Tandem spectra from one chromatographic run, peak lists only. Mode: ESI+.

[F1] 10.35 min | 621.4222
- strong (>10%): 216.781, 185.159, 183.162, 74.097
- weak (<10%): 537.171, 406.102, 303.319, 216.755, 147.185, 98.914

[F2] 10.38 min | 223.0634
- strong (>10%): 223.065, 209.011, 167.022, 149.012, 131.001, 91.057, 75.044, 73.047, 67.014, 56.965
- weak (<10%): 207.033

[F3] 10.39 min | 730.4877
- strong (>10%): 303.329, 185.159, 183.162, 147.186, 74.097
- weak (<10%): 294.223, 292.227, 118.088, 52.045

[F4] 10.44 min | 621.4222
- strong (>10%): 185.160, 183.162, 147.185, 74.097
- weak (<10%): 126.874

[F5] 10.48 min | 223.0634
- strong (>10%): 223.065, 167.022, 149.012, 131.001, 105.878, 91.058, 73.047, 56.965

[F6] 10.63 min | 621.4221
- strong (>10%): 185.159, 183.162, 74.097
- weak (<10%): 303.341, 295.682, 147.186, 123.133

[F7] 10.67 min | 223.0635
- strong (>10%): 223.065, 219.101, 167.023, 149.012, 131.002, 91.058, 90.030, 73.047, 68.013, 56.966

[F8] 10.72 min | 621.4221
- strong (>10%): 216.784, 185.159, 183.162, 74.097
- weak (<10%): 609.053, 303.336, 256.108, 202.073, 147.186, 86.023, 73.941

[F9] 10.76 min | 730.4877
- strong (>10%): 303.325, 216.909, 216.884, 185.159, 183.162, 147.185, 74.097
- weak (<10%): 615.937, 509.534, 401.018, 309.318, 292.229, 260.230, 91.060

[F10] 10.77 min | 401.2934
- strong (>10%): 183.163, 74.097
- weak (<10%): 303.329, 301.184, 215.212, 191.929, 147.185, 139.939

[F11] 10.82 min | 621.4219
- strong (>10%): 218.189, 185.159, 183.162, 74.097
- weak (<10%): 321.809, 185.013, 147.185, 146.880, 118.005

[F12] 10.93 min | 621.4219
- strong (>10%): 185.159, 183.162, 147.186, 74.097
- weak (<10%): 562.807

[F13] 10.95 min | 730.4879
- strong (>10%): 185.159, 183.162, 147.185, 74.097
- weak (<10%): 295.202, 292.226, 236.217, 222.976, 83.877

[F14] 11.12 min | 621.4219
- strong (>10%): 185.159, 183.162, 74.097
- weak (<10%): 167.039, 147.185, 130.053, 91.008, 60.986

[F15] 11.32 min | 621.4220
- strong (>10%): 185.160, 183.162, 74.097
- weak (<10%): 348.268, 306.880, 237.057, 222.258, 211.908, 200.006, 147.186, 115.865, 109.942

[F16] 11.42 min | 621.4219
- strong (>10%): 185.159, 183.162, 74.097
- weak (<10%): 290.202, 222.272, 222.252, 147.186

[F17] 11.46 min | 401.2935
- strong (>10%): 216.903, 183.163, 74.097
- weak (<10%): 354.377, 303.329, 244.833, 228.797, 216.877, 175.903, 147.186, 63.067

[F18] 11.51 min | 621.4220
- strong (>10%): 185.159, 183.162, 147.185, 74.097
- weak (<10%): 610.121, 556.297, 376.255, 303.312, 264.775

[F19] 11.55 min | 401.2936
- strong (>10%): 218.088, 74.097
- weak (<10%): 303.332, 183.162, 173.814, 147.818, 147.185, 116.080, 104.978, 71.086, 57.070, 50.058

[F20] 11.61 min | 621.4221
- strong (>10%): 185.160, 183.162, 147.185, 74.097
- weak (<10%): 574.179, 351.253, 303.320, 286.981, 214.168, 141.961, 111.949

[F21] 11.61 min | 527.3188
- strong (>10%): 527.319
- weak (<10%): 303.325, 279.813, 211.838, 203.799, 106.038, 78.043

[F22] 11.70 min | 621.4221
- strong (>10%): 185.160, 183.163, 74.097
- weak (<10%): 418.029, 329.401, 147.186, 53.078

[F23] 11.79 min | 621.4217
- strong (>10%): 185.159, 183.162, 74.097
- weak (<10%): 210.216, 194.904, 147.186

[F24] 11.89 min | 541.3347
- strong (>10%): 541.333, 303.322, 216.799
- weak (<10%): 465.885

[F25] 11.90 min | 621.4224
- strong (>10%): 185.159, 183.162, 74.097
- weak (<10%): 590.775, 273.316, 258.051, 240.054, 227.038, 182.977, 147.186, 83.878, 77.951

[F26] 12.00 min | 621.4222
- strong (>10%): 185.159, 183.162, 74.097
- weak (<10%): 469.218, 308.959, 147.186, 100.962, 59.034

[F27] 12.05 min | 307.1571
- strong (>10%): 307.158, 257.032, 255.053, 247.012, 241.037, 239.058, 232.996, 229.001, 225.043, 217.091, 214.986, 213.006, 198.991, 197.012

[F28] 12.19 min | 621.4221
- strong (>10%): 219.986, 183.162, 74.097
- weak (<10%): 292.294, 185.158, 147.186, 130.153

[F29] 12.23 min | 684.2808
- strong (>10%): 684.280, 666.271, 640.292, 552.243, 537.248, 421.241, 217.043
- weak (<10%): 640.178, 524.247, 493.257, 479.245, 465.228, 388.202, 303.313

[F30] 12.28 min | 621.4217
- strong (>10%): 185.159, 183.162, 74.097
- weak (<10%): 439.302, 223.144

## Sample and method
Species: Synechococcus elongatus
MS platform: Q Exactive HF
Preparation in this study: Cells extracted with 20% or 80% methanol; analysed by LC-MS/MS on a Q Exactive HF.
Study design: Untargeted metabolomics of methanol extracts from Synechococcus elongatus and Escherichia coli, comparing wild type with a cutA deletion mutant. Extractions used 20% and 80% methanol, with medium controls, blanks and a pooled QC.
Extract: 80% methanol
Strain: PCC 7942
Genotype: cutA knockout
Title: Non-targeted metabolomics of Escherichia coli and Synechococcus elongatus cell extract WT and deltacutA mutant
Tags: CutA, PII-like
